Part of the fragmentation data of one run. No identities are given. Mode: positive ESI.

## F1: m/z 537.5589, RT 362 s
peak_mz: [172.865, 281.298, 282.233, 282.279, 283.280, 283.314, 299.307, 300.310, 301.293, 354.813, 367.135, 381.803, 382.790, 408.789, 426.789, 471.798, 489.807, 495.698, 519.516, 520.321, 520.531, 535.326]
relInt: [18, 320, 42, 999, 180, 25, 678, 171, 33, 23, 21, 19, 33, 25, 29, 22, 71, 28, 31, 21, 25, 26]

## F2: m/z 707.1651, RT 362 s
peak_mz: [184.067, 206.880, 223.060, 226.046, 285.012, 287.000, 311.102, 337.108, 345.026, 355.066, 356.078, 359.076, 360.984, 361.031, 371.106, 372.105, 373.099, 374.095, 447.134, 691.224, 705.457, 707.172]
relInt: [164, 66, 125, 139, 154, 68, 83, 73, 93, 93, 117, 68, 66, 137, 73, 103, 120, 66, 76, 68, 66, 999]

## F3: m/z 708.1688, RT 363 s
peak_mz: [223.059, 228.033, 241.089, 269.006, 299.066, 301.057, 301.856, 337.161, 357.051, 358.060, 359.039, 361.019, 365.131, 371.097, 372.098, 373.101, 375.091, 431.080, 431.107, 447.139, 448.117, 708.172]
relInt: [54, 43, 46, 61, 42, 38, 47, 42, 89, 74, 46, 47, 99, 140, 65, 119, 46, 67, 44, 46, 120, 999]

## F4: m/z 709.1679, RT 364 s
peak_mz: [151.032, 250.094, 282.049, 299.075, 300.072, 302.069, 304.857, 337.064, 358.059, 360.028, 360.065, 365.122, 432.054, 435.790, 449.121, 667.023, 706.182, 706.949, 707.019, 707.170, 707.483, 709.166]
relInt: [35, 29, 31, 31, 29, 28, 28, 31, 29, 46, 43, 44, 29, 31, 37, 34, 31, 34, 27, 999, 32, 545]

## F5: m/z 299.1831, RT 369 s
peak_mz: [89.051, 123.074, 135.115, 204.998, 216.975, 217.886, 221.872, 233.893, 235.909, 236.968, 252.241, 253.197, 271.049, 283.173, 299.184]
relInt: [97, 64, 116, 74, 81, 61, 84, 61, 52, 87, 52, 97, 90, 197, 999]

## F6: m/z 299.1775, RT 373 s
peak_mz: [115.958, 127.107, 144.084, 177.110, 197.135, 228.104, 237.997, 239.145, 242.119, 251.905, 256.907, 263.239, 278.896, 293.936]
relInt: [999, 458, 437, 520, 520, 520, 395, 500, 375, 479, 458, 437, 437, 458]

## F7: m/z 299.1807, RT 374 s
peak_mz: [89.053, 97.119, 133.972, 163.144, 173.014, 189.052, 201.865, 215.895, 239.153, 253.167, 254.173, 275.908, 279.226, 280.233, 281.114, 283.161, 299.184]
relInt: [121, 131, 87, 84, 121, 81, 54, 101, 61, 128, 61, 87, 121, 98, 54, 57, 999]

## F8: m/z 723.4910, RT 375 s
peak_mz: [312.301, 337.098, 337.223, 343.174, 359.253, 409.927, 429.067, 476.677, 495.269, 496.275, 551.332, 552.324, 552.366, 583.507, 607.391, 608.400, 609.401, 663.453, 664.453, 665.471, 685.443, 686.439]
relInt: [106, 79, 97, 70, 82, 73, 118, 82, 118, 67, 304, 103, 73, 85, 468, 191, 161, 999, 337, 88, 480, 237]

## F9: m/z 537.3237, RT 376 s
peak_mz: [233.762, 281.294, 282.281, 283.282, 299.302, 300.311, 307.799, 309.105, 318.796, 330.815, 337.106, 363.801, 365.167, 366.174, 381.802, 421.227, 426.797, 453.787, 477.292, 489.805, 507.820, 537.316]
relInt: [117, 345, 355, 185, 228, 133, 124, 273, 124, 140, 117, 179, 518, 156, 211, 325, 192, 202, 348, 999, 150, 218]

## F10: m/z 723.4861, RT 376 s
peak_mz: [337.102, 338.828, 375.050, 383.144, 439.210, 495.271, 495.413, 496.287, 551.329, 552.333, 554.862, 607.390, 608.395, 663.458, 664.465, 665.475, 665.520, 680.235, 682.480, 685.408, 685.444, 686.459]
relInt: [74, 48, 48, 68, 82, 310, 48, 88, 247, 129, 46, 498, 297, 999, 386, 48, 52, 52, 50, 175, 314, 115]

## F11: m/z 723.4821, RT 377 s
peak_mz: [327.078, 337.120, 383.138, 384.139, 439.202, 440.206, 495.267, 496.281, 551.332, 552.335, 607.393, 607.465, 608.399, 609.398, 610.402, 663.295, 663.455, 664.458, 665.457, 666.469, 685.437, 686.435]
relInt: [40, 42, 72, 52, 160, 38, 377, 80, 408, 95, 506, 41, 252, 68, 39, 34, 999, 645, 133, 45, 405, 186]

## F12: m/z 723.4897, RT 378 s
peak_mz: [361.280, 383.144, 430.973, 439.201, 440.206, 495.269, 496.264, 551.330, 552.329, 553.335, 607.393, 608.393, 609.393, 663.352, 663.455, 664.458, 664.689, 665.463, 666.474, 685.330, 685.435, 686.434]
relInt: [13, 55, 17, 51, 30, 197, 86, 209, 99, 31, 385, 121, 31, 26, 999, 420, 20, 130, 25, 13, 255, 64]

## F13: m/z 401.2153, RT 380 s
peak_mz: [115.959, 118.956, 134.101, 163.070, 212.919, 275.791, 299.156, 329.992, 352.678, 352.715, 352.831, 353.177, 353.678, 354.174, 357.999, 360.688, 370.004, 378.002, 381.213, 381.698, 389.712, 399.298]
relInt: [100, 113, 103, 123, 126, 103, 123, 103, 999, 106, 100, 285, 461, 103, 269, 120, 153, 305, 113, 113, 206, 242]

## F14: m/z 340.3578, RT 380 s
peak_mz: [115.957, 127.014, 140.069, 197.119, 204.034, 217.118, 226.114, 228.231, 261.246, 279.990, 302.112, 305.251, 324.758, 337.094, 338.111, 338.347, 340.360]
relInt: [71, 61, 105, 68, 82, 82, 68, 95, 82, 54, 61, 65, 61, 61, 449, 279, 999]

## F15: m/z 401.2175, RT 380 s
peak_mz: [115.962, 162.962, 163.076, 174.081, 348.984, 352.679, 353.181, 353.680, 353.973, 354.171, 354.672, 360.192, 367.110, 368.000, 369.003, 373.191, 378.005, 378.991, 387.005, 389.705, 391.219, 399.304]
relInt: [229, 89, 131, 86, 89, 999, 428, 489, 95, 235, 98, 110, 79, 165, 107, 79, 461, 229, 86, 125, 92, 360]

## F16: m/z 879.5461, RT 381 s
peak_mz: [163.066, 213.088, 215.090, 216.942, 217.102, 218.108, 220.108, 306.942, 353.006, 359.207, 367.061, 441.306, 456.739, 468.747, 512.945, 615.018, 685.441, 752.902, 801.000, 824.008, 834.023, 876.084]
relInt: [64, 42, 83, 39, 999, 155, 36, 28, 29, 39, 38, 46, 28, 29, 29, 31, 103, 29, 46, 36, 33, 34]

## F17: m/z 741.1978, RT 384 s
peak_mz: [149.042, 221.078, 239.090, 281.049, 299.056, 300.063, 301.066, 355.066, 356.072, 359.028, 360.028, 361.033, 371.102, 415.040, 416.036, 417.037, 429.096, 430.089, 503.109, 504.107, 505.107, 506.106]
relInt: [365, 174, 380, 259, 999, 445, 218, 607, 177, 580, 253, 212, 147, 274, 177, 250, 572, 292, 973, 530, 277, 153]

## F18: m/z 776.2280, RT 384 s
peak_mz: [167.051, 207.028, 223.059, 225.047, 267.000, 281.047, 285.013, 298.087, 299.060, 300.059, 301.059, 355.071, 356.066, 357.068, 359.034, 371.102, 372.102, 373.092, 445.126, 447.121, 503.106, 776.235]
relInt: [191, 187, 289, 358, 279, 302, 230, 168, 490, 217, 223, 999, 306, 227, 171, 963, 299, 391, 430, 217, 470, 171]

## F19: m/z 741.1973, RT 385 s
peak_mz: [149.043, 167.051, 221.082, 225.040, 239.095, 281.050, 299.060, 300.061, 301.061, 355.070, 356.069, 359.030, 374.072, 415.042, 416.035, 417.031, 429.089, 430.088, 431.088, 503.107, 504.108, 505.104]
relInt: [114, 162, 152, 108, 200, 166, 999, 213, 126, 247, 93, 323, 59, 248, 84, 60, 421, 152, 127, 680, 208, 233]

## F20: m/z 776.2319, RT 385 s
peak_mz: [223.060, 224.063, 281.054, 285.015, 297.085, 298.085, 299.063, 300.060, 355.068, 356.068, 357.071, 359.027, 371.102, 372.105, 373.101, 374.099, 429.088, 445.118, 446.122, 447.118, 503.105, 741.169]
relInt: [310, 115, 157, 127, 135, 101, 269, 104, 669, 215, 179, 160, 999, 277, 183, 75, 254, 311, 304, 136, 205, 78]

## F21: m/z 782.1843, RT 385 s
peak_mz: [224.061, 225.072, 227.033, 297.092, 299.075, 341.020, 355.066, 356.072, 357.068, 358.064, 359.068, 371.099, 372.097, 373.111, 374.100, 430.085, 432.076, 447.131, 504.128, 663.471, 664.450, 782.188]
relInt: [205, 189, 144, 156, 321, 222, 230, 214, 625, 296, 152, 382, 481, 321, 185, 168, 201, 193, 160, 168, 168, 999]

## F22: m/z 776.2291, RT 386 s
peak_mz: [223.060, 224.057, 281.062, 285.009, 286.016, 297.081, 298.082, 299.062, 301.059, 355.070, 356.074, 359.028, 360.032, 371.101, 372.107, 373.099, 429.082, 430.092, 445.120, 447.125, 503.106, 776.237]
relInt: [554, 147, 177, 227, 127, 288, 119, 609, 227, 825, 490, 324, 194, 999, 338, 476, 141, 174, 296, 174, 390, 169]

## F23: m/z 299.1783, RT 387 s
peak_mz: [151.071, 161.997, 190.986, 233.897, 256.266, 265.216, 280.117, 281.254, 283.044, 283.174, 299.180]
relInt: [71, 53, 56, 68, 73, 50, 53, 100, 82, 53, 999]

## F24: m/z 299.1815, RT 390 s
peak_mz: [89.052, 139.072, 143.076, 151.021, 234.899, 239.232, 252.912, 253.168, 257.254, 277.907, 283.172, 299.182]
relInt: [81, 54, 78, 69, 72, 48, 51, 72, 60, 102, 99, 999]

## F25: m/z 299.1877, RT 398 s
peak_mz: [170.009, 175.149, 176.084, 177.107, 199.055, 206.060, 219.121, 232.894, 239.140, 239.198, 251.237, 253.173, 275.923, 278.906, 282.894, 283.172]
relInt: [372, 372, 607, 451, 784, 314, 314, 314, 881, 314, 392, 999, 510, 411, 411, 392]

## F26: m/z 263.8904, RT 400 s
peak_mz: [97.060, 134.964, 198.945, 198.970, 217.877, 221.044, 221.865, 222.979, 223.097, 234.893, 235.894, 236.911, 237.905, 244.894, 245.878, 250.875, 253.907, 254.911, 259.913, 262.101, 262.135, 263.889]
relInt: [73, 58, 55, 79, 58, 52, 58, 85, 64, 64, 64, 88, 88, 110, 67, 97, 73, 85, 79, 76, 999, 201]

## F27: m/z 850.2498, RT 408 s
peak_mz: [223.064, 281.048, 285.011, 286.009, 297.083, 299.055, 300.088, 337.098, 355.069, 356.069, 357.071, 359.026, 371.100, 372.097, 373.096, 429.093, 430.087, 445.116, 446.121, 447.114, 503.117, 850.257]
relInt: [159, 181, 151, 87, 125, 107, 82, 97, 654, 284, 187, 176, 999, 199, 199, 85, 161, 234, 99, 119, 100, 75]

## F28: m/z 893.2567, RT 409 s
peak_mz: [167.053, 223.064, 239.093, 281.048, 297.082, 299.064, 355.070, 356.068, 357.066, 359.026, 371.102, 372.100, 373.095, 429.091, 445.121, 446.126, 447.118, 503.105, 505.096, 577.125, 578.124, 877.244]
relInt: [128, 164, 153, 104, 91, 267, 999, 362, 208, 175, 683, 231, 181, 322, 495, 174, 84, 180, 84, 139, 114, 85]

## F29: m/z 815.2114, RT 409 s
peak_mz: [167.052, 221.075, 239.096, 266.994, 281.053, 285.011, 286.007, 299.064, 300.062, 301.061, 354.978, 355.027, 355.071, 356.069, 357.065, 358.068, 415.038, 503.110, 575.498, 577.124, 577.171, 730.484]
relInt: [104, 91, 349, 113, 170, 102, 79, 401, 270, 107, 64, 72, 999, 333, 235, 98, 84, 84, 77, 82, 68, 64]

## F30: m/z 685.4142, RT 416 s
peak_mz: [134.964, 231.196, 300.075, 332.820, 337.105, 401.129, 412.132, 453.248, 457.183, 513.258, 531.799, 569.232, 569.311, 570.333, 571.347, 625.380, 626.382, 645.003, 647.350, 682.556, 683.583, 685.423]
relInt: [109, 85, 85, 112, 87, 94, 72, 78, 115, 383, 97, 69, 199, 184, 106, 999, 546, 78, 103, 94, 81, 202]

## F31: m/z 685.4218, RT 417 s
peak_mz: [282.146, 283.227, 318.866, 319.224, 336.368, 362.031, 401.050, 401.129, 403.133, 457.180, 469.055, 513.254, 514.262, 516.273, 552.453, 567.325, 569.324, 625.381, 626.385, 627.398, 645.421, 668.017]
relInt: [52, 56, 52, 56, 52, 47, 65, 114, 52, 52, 47, 252, 177, 65, 58, 47, 130, 999, 416, 112, 69, 65]

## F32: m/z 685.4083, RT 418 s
peak_mz: [137.065, 265.109, 269.107, 295.078, 327.176, 338.094, 457.196, 465.019, 469.042, 498.050, 505.846, 513.261, 514.231, 514.262, 546.717, 550.960, 569.317, 570.322, 602.528, 625.381, 626.384, 647.370]
relInt: [106, 61, 66, 85, 69, 63, 50, 71, 55, 50, 63, 275, 58, 66, 53, 53, 428, 85, 53, 999, 497, 114]

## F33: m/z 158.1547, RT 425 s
peak_mz: [106.059, 110.940, 115.919, 115.945, 115.960, 117.951, 120.015, 122.078, 125.056, 133.971]
relInt: [620, 340, 320, 460, 999, 939, 460, 540, 439, 839]

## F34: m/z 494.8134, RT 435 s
peak_mz: [183.067, 225.136, 285.813, 316.793, 318.793, 319.795, 334.808, 336.800, 354.809, 363.778, 381.796, 397.790, 409.794, 415.807, 426.797, 444.813, 469.802, 471.799, 475.252, 487.812, 489.812, 490.807]
relInt: [114, 125, 145, 97, 270, 136, 111, 173, 170, 131, 210, 99, 94, 108, 304, 139, 133, 122, 114, 99, 999, 133]

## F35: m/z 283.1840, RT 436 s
peak_mz: [85.022, 102.061, 134.958, 158.954, 210.883, 211.089, 215.890, 216.897, 218.874, 220.870, 221.891, 233.900, 236.898, 238.877, 243.884, 244.890, 254.894, 256.887, 259.899, 261.893, 262.894, 279.907]
relInt: [84, 108, 87, 174, 81, 84, 203, 87, 141, 120, 90, 557, 84, 218, 269, 102, 114, 141, 84, 999, 102, 332]

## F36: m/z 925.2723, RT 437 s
peak_mz: [223.058, 225.043, 266.999, 269.002, 281.052, 297.069, 299.065, 341.026, 355.069, 357.064, 359.035, 371.101, 372.102, 373.105, 383.992, 429.091, 431.078, 445.120, 446.112, 519.141, 521.136, 922.019]
relInt: [183, 118, 112, 94, 144, 125, 358, 165, 811, 358, 285, 999, 361, 366, 97, 523, 149, 528, 165, 235, 99, 167]

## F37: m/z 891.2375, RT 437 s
peak_mz: [109.073, 173.112, 224.081, 239.094, 240.090, 266.989, 286.009, 297.093, 299.063, 300.063, 355.071, 356.055, 359.039, 360.028, 361.039, 415.045, 429.088, 430.090, 431.087, 573.037, 636.904, 869.008]
relInt: [70, 81, 67, 140, 101, 64, 64, 81, 344, 160, 867, 67, 305, 78, 90, 193, 999, 241, 157, 67, 84, 73]

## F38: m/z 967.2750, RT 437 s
peak_mz: [223.063, 239.093, 281.050, 299.060, 300.063, 355.070, 356.068, 357.062, 359.025, 371.101, 372.103, 373.084, 429.089, 430.091, 431.087, 445.120, 446.121, 447.120, 519.143, 651.145, 950.268, 951.273]
relInt: [285, 209, 243, 244, 187, 976, 471, 183, 202, 951, 415, 336, 999, 303, 339, 538, 228, 208, 189, 129, 180, 146]

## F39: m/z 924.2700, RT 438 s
peak_mz: [223.057, 266.996, 281.052, 299.055, 300.059, 355.069, 356.070, 357.065, 359.029, 360.030, 361.023, 371.103, 372.103, 373.081, 373.107, 429.086, 430.100, 445.119, 446.116, 448.105, 503.095, 924.265]
relInt: [112, 115, 117, 229, 120, 831, 179, 104, 261, 133, 160, 999, 496, 93, 133, 530, 168, 373, 373, 141, 125, 125]

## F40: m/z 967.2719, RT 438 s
peak_mz: [239.092, 281.049, 285.009, 299.061, 300.062, 341.017, 355.070, 356.072, 357.073, 358.072, 359.023, 371.106, 372.109, 429.089, 430.091, 431.091, 432.084, 445.119, 447.105, 503.107, 519.146, 950.259]
relInt: [125, 127, 127, 245, 214, 127, 999, 280, 276, 122, 173, 643, 203, 678, 310, 260, 109, 380, 207, 158, 105, 138]

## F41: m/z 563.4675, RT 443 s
peak_mz: [153.055, 177.054, 209.115, 237.113, 281.298, 282.277, 283.283, 293.173, 294.177, 299.304, 300.306, 309.271, 309.328, 310.309, 311.311, 327.339, 347.378, 414.256, 507.399, 508.408, 534.657, 563.468]
relInt: [45, 38, 231, 258, 318, 999, 135, 323, 112, 240, 34, 35, 242, 877, 394, 343, 44, 37, 164, 81, 39, 337]

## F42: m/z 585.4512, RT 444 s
peak_mz: [124.083, 129.986, 176.995, 197.970, 206.964, 208.982, 259.117, 277.876, 288.981, 337.054, 338.109, 376.950, 408.682, 421.226, 445.718, 469.998, 483.741, 485.708, 509.719, 529.394, 583.578, 585.447]
relInt: [182, 133, 168, 126, 140, 140, 175, 203, 245, 182, 133, 189, 133, 147, 175, 133, 224, 168, 168, 126, 182, 999]

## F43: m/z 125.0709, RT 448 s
peak_mz: [74.932, 83.052, 84.037, 84.060, 84.940, 98.057, 98.956, 101.942, 106.061, 115.929, 115.960, 116.124, 116.966, 117.954, 117.969, 118.964, 119.951]
relInt: [91, 168, 72, 80, 130, 145, 111, 252, 95, 65, 999, 111, 740, 72, 72, 122, 65]

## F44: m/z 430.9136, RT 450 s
peak_mz: [90.971, 158.963, 162.104, 216.911, 220.917, 225.045, 226.950, 227.957, 264.006, 294.926, 352.798, 365.916, 416.119, 428.230]
relInt: [106, 246, 34, 23, 37, 28, 999, 62, 27, 45, 31, 23, 25, 53]

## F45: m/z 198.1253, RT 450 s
peak_mz: [90.952, 91.049, 92.051, 102.940, 146.956, 158.084, 159.081, 166.073, 177.948, 181.100, 182.083, 198.124]
relInt: [39, 516, 33, 28, 27, 31, 31, 27, 36, 170, 49, 999]

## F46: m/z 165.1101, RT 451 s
peak_mz: [83.054, 84.955, 95.056, 107.057, 115.958, 119.055, 123.086, 124.078, 125.089, 125.973, 137.103, 142.968, 147.085, 148.087, 165.109]
relInt: [60, 99, 64, 69, 46, 50, 50, 66, 62, 64, 57, 55, 53, 154, 999]

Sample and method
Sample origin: Homo sapiens
Instrument: maXis
Clinical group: healthy
Material: urine
Study: DrugMetabolism
Tags: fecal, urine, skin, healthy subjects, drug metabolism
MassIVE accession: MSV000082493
